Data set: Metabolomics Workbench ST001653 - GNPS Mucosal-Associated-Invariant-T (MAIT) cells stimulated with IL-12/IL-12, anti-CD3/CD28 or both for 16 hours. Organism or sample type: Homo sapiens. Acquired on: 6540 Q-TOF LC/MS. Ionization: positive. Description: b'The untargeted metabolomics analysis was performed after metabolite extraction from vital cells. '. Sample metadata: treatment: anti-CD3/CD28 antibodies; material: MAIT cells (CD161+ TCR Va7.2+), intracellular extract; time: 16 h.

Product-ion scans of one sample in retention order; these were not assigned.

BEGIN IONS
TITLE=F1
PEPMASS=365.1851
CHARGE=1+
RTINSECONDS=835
333.163 54
313.145 69
307.180 47
251.123 76
217.069 50
203.051 51
202.110 100
121.062 66
107.964 78
97.027 65
95.084 60
95.044 56
90.974 50
84.079 64
END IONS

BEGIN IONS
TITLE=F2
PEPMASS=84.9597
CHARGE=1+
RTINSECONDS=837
82.439 88
65.097 100
END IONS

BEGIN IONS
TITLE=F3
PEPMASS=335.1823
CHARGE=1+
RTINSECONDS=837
335.179 88
317.170 25
286.860 19
279.152 22
276.921 100
184.130 80
183.100 26
176.024 73
164.073 32
159.963 51
123.114 51
97.100 35
84.957 21
70.064 35
END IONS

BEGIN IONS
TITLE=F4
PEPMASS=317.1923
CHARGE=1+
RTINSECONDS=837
317.192 100
284.183 13
245.146 11
231.134 16
229.140 13
218.930 17
202.102 30
195.103 16
189.040 11
157.141 28
145.099 13
108.088 11
84.082 14
81.070 12
END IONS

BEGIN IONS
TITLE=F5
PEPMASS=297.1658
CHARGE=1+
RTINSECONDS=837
297.167 25
244.174 30
240.882 40
223.130 65
214.191 24
211.093 50
200.160 45
196.132 32
184.860 31
138.064 100
118.085 33
89.057 65
86.058 31
81.068 54
END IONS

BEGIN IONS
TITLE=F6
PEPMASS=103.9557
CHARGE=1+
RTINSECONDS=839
91.053 38
65.021 2
64.977 67
60.080 100
END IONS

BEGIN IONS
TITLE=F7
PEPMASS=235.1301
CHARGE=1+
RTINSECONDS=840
235.131 100
195.934 23
190.219 2
190.158 28
179.055 6
150.827 2
100.990 11
100.035 3
99.083 6
85.065 29
84.961 38
82.066 19
73.051 5
73.012 57
END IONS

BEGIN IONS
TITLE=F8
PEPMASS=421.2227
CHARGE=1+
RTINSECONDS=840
421.221 100
405.180 19
333.970 27
325.219 20
281.850 48
280.919 43
270.941 26
268.914 21
249.110 36
245.042 80
218.887 33
130.006 28
90.975 37
80.946 36
END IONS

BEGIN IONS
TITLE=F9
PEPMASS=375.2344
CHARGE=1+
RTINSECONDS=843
375.234 100
331.182 18
314.865 2
306.133 2
306.115 4
301.828 10
235.097 7
234.902 17
201.205 4
176.162 6
157.086 2
148.962 13
95.085 23
84.959 8
END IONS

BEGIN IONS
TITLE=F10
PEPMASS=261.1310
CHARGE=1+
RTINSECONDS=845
261.131 100
245.009 3
243.145 1
243.098 10
219.924 7
219.123 4
218.934 1
218.887 13
159.082 8
118.948 1
118.921 7
85.069 1
84.959 38
END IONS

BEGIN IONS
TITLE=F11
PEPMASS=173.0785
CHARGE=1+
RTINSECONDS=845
173.078 34
116.994 100
101.940 95
100.931 12
97.966 35
96.960 13
91.012 9
90.975 99
END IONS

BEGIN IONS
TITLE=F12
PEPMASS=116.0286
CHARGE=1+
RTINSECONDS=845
91.070 8
91.052 35
72.083 26
70.094 3
70.064 69
62.981 34
61.027 3
60.986 100
END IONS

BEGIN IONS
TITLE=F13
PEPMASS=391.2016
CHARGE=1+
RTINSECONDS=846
391.206 100
302.915 24
266.105 14
256.860 24
232.142 24
216.120 29
202.107 31
200.081 41
136.063 22
125.020 27
123.114 57
123.039 29
109.074 44
80.947 27
END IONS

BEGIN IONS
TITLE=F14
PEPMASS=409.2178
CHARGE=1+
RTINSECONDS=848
409.221 100
388.839 60
377.231 81
368.014 39
337.126 54
309.185 54
283.820 31
255.082 39
223.088 36
204.007 47
165.089 75
123.116 54
93.030 34
80.947 43
END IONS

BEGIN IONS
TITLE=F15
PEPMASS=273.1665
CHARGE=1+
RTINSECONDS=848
273.165 100
231.909 13
203.080 31
199.114 22
157.898 16
149.081 40
136.052 33
129.984 24
124.111 40
116.072 34
95.018 8
88.077 16
84.960 41
74.059 26
END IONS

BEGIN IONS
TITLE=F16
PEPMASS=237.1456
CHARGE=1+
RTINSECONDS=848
220.873 6
220.805 69
220.200 29
220.129 49
197.000 5
196.972 11
196.931 100
191.970 29
125.043 72
102.032 71
89.059 59
83.047 89
END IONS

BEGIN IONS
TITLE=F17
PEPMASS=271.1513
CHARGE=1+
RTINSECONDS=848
271.151 100
254.161 63
239.159 56
202.103 50
199.172 21
146.048 33
144.100 75
141.023 25
139.132 52
123.114 16
122.948 48
84.961 95
76.038 52
74.059 84
END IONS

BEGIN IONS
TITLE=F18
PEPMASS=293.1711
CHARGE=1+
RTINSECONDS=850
293.173 81
276.907 21
276.159 15
275.160 27
249.854 30
211.026 21
186.923 20
165.944 31
163.069 20
158.964 63
123.043 35
102.091 41
90.977 100
73.063 48
END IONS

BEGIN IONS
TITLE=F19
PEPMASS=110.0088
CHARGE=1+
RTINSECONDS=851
96.989 26
91.050 34
86.999 20
69.030 3
69.010 8
68.982 100
68.932 15
END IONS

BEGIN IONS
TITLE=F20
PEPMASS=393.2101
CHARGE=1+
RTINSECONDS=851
363.223 47
343.162 35
337.806 29
320.157 46
309.169 33
274.212 24
262.869 32
261.143 48
218.098 64
187.097 62
171.137 26
133.064 75
118.085 42
81.069 100
END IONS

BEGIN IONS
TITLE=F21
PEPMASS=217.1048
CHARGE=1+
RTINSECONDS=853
217.102 100
168.029 7
167.994 48
166.106 77
156.160 6
147.864 6
127.874 31
118.922 45
115.038 21
114.037 48
89.006 6
88.952 65
88.086 11
86.093 59
END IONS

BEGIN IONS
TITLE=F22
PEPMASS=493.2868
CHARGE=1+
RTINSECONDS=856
493.284 59
447.885 10
447.229 13
445.715 13
359.179 13
322.174 11
317.903 14
304.205 15
288.922 12
202.106 12
185.171 9
184.170 100
115.076 13
90.975 19
END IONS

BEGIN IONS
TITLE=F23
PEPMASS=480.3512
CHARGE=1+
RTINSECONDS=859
480.351 100
463.261 15
454.162 10
453.305 10
452.296 22
394.827 13
342.123 19
336.173 14
332.207 10
313.048 16
307.917 10
159.086 16
144.064 20
80.947 25
END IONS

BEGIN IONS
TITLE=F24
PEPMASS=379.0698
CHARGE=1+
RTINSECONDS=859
249.195 51
238.027 51
231.136 64
209.078 46
206.001 100
205.010 56
204.007 82
199.981 44
190.956 97
177.089 86
109.025 49
102.026 75
89.057 93
87.043 42
END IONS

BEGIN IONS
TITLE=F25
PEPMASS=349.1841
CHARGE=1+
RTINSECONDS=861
340.922 42
333.165 47
319.181 48
319.133 62
305.169 37
293.132 22
202.105 58
196.133 40
143.104 35
107.084 64
97.025 41
95.081 35
82.944 100
81.069 81
END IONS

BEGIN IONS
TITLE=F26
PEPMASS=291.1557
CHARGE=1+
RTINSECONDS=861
275.229 3
275.161 100
214.815 30
180.876 13
171.926 30
161.059 10
147.873 11
92.968 6
84.990 6
84.960 89
82.990 2
82.946 56
END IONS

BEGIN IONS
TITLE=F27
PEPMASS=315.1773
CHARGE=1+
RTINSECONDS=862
315.177 83
253.844 18
252.897 10
228.173 92
226.904 15
207.825 6
198.895 6
191.003 27
186.982 90
184.133 59
171.934 7
160.041 100
101.090 5
101.059 59
END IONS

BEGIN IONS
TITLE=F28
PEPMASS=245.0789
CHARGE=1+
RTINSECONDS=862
225.190 25
171.018 3
170.971 38
167.060 18
124.956 7
116.002 2
115.971 6
115.940 67
94.062 3
85.064 24
84.998 4
84.958 73
66.070 4
66.033 100
END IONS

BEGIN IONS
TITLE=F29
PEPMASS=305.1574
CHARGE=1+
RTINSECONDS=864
305.156 100
275.162 10
263.159 15
248.202 9
247.006 1
240.306 2
215.871 1
203.956 15
192.908 12
145.049 8
124.117 1
95.085 12
90.978 11
80.947 14
END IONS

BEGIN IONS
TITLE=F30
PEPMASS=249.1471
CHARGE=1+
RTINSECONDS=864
244.963 17
211.063 55
178.118 42
178.102 67
173.011 73
172.852 17
167.074 74
154.000 69
143.054 28
123.077 31
121.051 20
109.989 100
84.961 51
76.040 86
END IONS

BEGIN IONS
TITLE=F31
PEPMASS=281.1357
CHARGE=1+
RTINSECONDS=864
235.165 30
225.274 28
225.038 16
202.039 51
200.855 45
195.773 22
194.939 71
150.907 46
150.064 100
145.048 85
123.079 99
112.989 61
84.958 28
79.053 73
END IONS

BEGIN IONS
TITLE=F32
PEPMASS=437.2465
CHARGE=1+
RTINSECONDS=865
437.251 100
403.246 27
389.221 24
307.148 34
306.966 20
298.126 27
289.007 20
252.091 35
235.093 21
227.062 22
223.142 37
220.979 20
202.109 19
181.083 20
END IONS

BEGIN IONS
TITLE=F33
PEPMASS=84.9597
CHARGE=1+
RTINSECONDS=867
83.047 8
83.038 31
61.028 4
60.988 100
END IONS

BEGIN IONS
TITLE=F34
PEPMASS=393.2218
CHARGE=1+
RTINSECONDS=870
393.223 81
377.278 48
376.218 18
363.088 19
348.172 42
321.162 33
318.239 48
303.106 33
293.177 43
263.127 45
216.123 53
141.126 41
123.116 100
80.948 19
END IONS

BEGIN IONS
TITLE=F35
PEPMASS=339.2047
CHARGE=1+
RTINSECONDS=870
310.860 36
296.688 63
281.137 58
277.078 84
274.134 15
211.097 20
185.118 63
170.134 30
168.965 51
149.057 33
115.836 24
109.062 70
98.959 27
80.948 100
END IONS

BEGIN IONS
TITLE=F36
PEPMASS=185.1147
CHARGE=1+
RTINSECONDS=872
130.159 100
125.970 4
101.962 10
100.957 16
100.933 9
99.970 16
96.962 19
94.062 8
86.977 10
78.955 3
78.041 15
74.094 10
62.947 9
60.936 17
END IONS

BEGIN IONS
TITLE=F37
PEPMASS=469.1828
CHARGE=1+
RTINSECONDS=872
469.183 100
453.184 13
397.425 13
395.201 10
336.125 16
293.229 10
282.976 15
281.926 24
277.097 12
251.123 15
240.850 17
155.068 29
129.989 10
80.946 18
END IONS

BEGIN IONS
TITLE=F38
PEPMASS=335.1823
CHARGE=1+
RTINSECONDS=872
335.183 100
306.179 13
278.896 19
276.876 6
209.081 7
193.120 18
176.124 11
176.071 24
165.089 12
160.043 22
149.063 12
124.090 17
114.039 15
95.021 21
END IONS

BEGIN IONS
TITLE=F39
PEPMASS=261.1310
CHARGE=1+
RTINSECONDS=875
261.129 100
229.082 10
219.173 28
215.872 3
202.107 4
175.084 4
173.047 13
143.093 24
127.885 11
118.970 5
113.907 6
112.899 5
84.081 7
64.977 25
END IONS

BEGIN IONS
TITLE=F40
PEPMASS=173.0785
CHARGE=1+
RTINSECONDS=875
173.078 99
159.093 58
147.085 50
146.084 68
113.963 80
112.839 9
101.942 67
100.931 31
97.967 100
96.959 12
95.085 15
90.902 27
86.017 67
72.936 67
END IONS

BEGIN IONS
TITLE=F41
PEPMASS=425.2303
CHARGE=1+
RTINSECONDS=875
425.236 100
393.214 27
393.184 29
353.156 35
330.108 45
312.854 31
309.179 25
253.124 41
233.111 46
220.935 27
123.043 33
115.043 46
89.061 68
82.946 46
END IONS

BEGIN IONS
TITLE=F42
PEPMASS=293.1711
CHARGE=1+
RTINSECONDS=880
293.171 100
194.080 20
193.080 8
185.062 12
180.108 21
179.102 36
171.124 48
169.047 13
164.918 11
162.064 23
161.134 15
160.133 23
136.063 25
90.975 21
END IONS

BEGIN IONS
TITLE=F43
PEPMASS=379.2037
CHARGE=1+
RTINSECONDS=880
379.207 96
324.185 35
314.252 39
279.155 25
278.210 21
265.101 53
263.157 21
233.147 54
226.141 46
222.859 31
217.937 23
217.009 36
107.966 44
79.980 100
END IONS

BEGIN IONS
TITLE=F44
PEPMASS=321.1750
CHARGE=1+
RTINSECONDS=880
305.172 68
258.858 33
249.141 65
237.868 65
202.109 44
191.104 53
190.872 98
190.042 46
186.909 23
160.110 25
155.992 89
150.090 49
83.047 100
64.976 28
END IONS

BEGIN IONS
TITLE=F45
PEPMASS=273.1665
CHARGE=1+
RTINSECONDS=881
248.743 9
235.972 60
214.915 18
194.864 91
189.060 86
172.885 9
147.144 59
140.914 7
127.019 18
91.051 37
90.977 38
84.960 57
76.076 6
76.038 100
END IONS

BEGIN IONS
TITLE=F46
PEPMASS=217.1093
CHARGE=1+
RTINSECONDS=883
200.197 27
176.999 19
141.122 6
141.089 51
119.087 50
95.006 2
94.974 60
80.999 4
80.987 6
80.947 100
END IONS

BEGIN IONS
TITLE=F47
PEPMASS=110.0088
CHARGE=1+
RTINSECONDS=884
98.872 21
95.057 44
87.035 4
86.993 74
81.979 2
81.936 35
79.017 4
78.995 45
69.008 4
68.982 41
66.042 100
END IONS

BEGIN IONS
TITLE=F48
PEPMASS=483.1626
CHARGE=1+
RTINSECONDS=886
483.164 100
459.899 28
427.175 18
420.830 29
415.770 32
375.837 22
367.148 18
346.882 19
254.889 22
239.119 24
213.940 24
187.066 25
123.039 18
80.023 27
END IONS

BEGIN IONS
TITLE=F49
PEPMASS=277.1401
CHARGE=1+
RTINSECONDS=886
277.139 80
233.062 56
231.090 20
226.906 83
217.043 44
205.083 42
204.896 25
196.855 83
157.873 54
135.039 61
112.047 59
101.058 100
80.946 80
73.027 25
END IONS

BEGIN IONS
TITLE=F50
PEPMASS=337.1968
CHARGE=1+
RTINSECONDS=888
337.201 100
321.855 29
217.125 46
210.186 67
195.880 17
187.111 22
165.090 26
163.039 19
161.129 20
145.050 45
119.157 19
98.917 27
83.010 69
82.947 17
END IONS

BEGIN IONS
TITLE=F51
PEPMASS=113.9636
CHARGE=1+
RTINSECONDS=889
72.935 5
70.946 18
70.098 2
70.062 54
65.039 100
END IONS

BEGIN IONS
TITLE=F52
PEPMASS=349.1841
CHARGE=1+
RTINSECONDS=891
349.184 100
319.188 28
311.050 9
291.154 17
286.136 14
260.012 34
245.027 20
205.123 12
192.072 15
141.022 17
137.062 10
90.976 22
82.946 12
69.044 21
END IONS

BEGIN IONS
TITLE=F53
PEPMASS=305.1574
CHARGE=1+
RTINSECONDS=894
305.158 100
249.027 4
234.932 9
193.090 4
164.928 6
158.035 10
156.140 3
156.106 26
149.066 7
145.047 11
123.116 4
104.992 7
81.068 3
70.011 4
END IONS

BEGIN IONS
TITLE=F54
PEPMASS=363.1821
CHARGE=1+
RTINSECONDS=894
363.178 100
348.013 30
347.220 30
345.201 30
329.173 31
285.184 28
235.051 42
234.123 32
153.092 54
153.072 48
150.063 31
136.065 54
90.977 89
80.023 58
END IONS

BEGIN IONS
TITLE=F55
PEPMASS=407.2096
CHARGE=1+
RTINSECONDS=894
389.185 22
377.227 25
377.194 44
376.045 10
350.905 86
350.136 6
347.218 21
295.835 23
291.157 60
288.912 7
265.824 14
197.797 20
135.010 100
80.946 76
END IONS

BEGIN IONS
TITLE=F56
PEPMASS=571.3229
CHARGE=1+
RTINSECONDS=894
571.321 100
553.767 13
535.690 26
534.651 21
469.197 12
442.123 9
432.782 12
371.216 20
369.210 14
216.922 22
209.078 53
189.123 19
123.118 57
87.042 52
END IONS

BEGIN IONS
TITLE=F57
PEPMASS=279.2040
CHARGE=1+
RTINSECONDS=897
279.202 89
249.237 5
240.097 100
227.284 9
198.856 8
191.063 67
133.941 28
123.078 33
116.115 5
116.099 5
116.069 62
84.109 10
84.083 82
80.948 39
END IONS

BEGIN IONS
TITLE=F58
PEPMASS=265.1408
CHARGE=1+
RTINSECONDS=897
227.136 63
224.142 46
221.025 63
209.870 10
209.042 28
207.876 8
207.131 39
189.222 11
185.113 36
165.968 34
143.107 49
135.150 7
135.082 100
125.018 55
END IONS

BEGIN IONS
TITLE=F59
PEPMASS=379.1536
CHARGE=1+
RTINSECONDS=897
362.236 16
346.142 12
338.983 31
326.884 16
321.164 15
317.862 54
311.072 36
293.210 77
279.215 57
207.064 78
136.050 45
89.058 45
85.028 58
82.946 100
END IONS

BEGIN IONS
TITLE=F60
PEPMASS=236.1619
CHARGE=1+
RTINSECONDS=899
236.161 100
201.200 62
200.826 3
179.992 19
163.075 37
151.864 4
150.044 22
146.110 4
146.059 82
93.071 82
89.060 92
END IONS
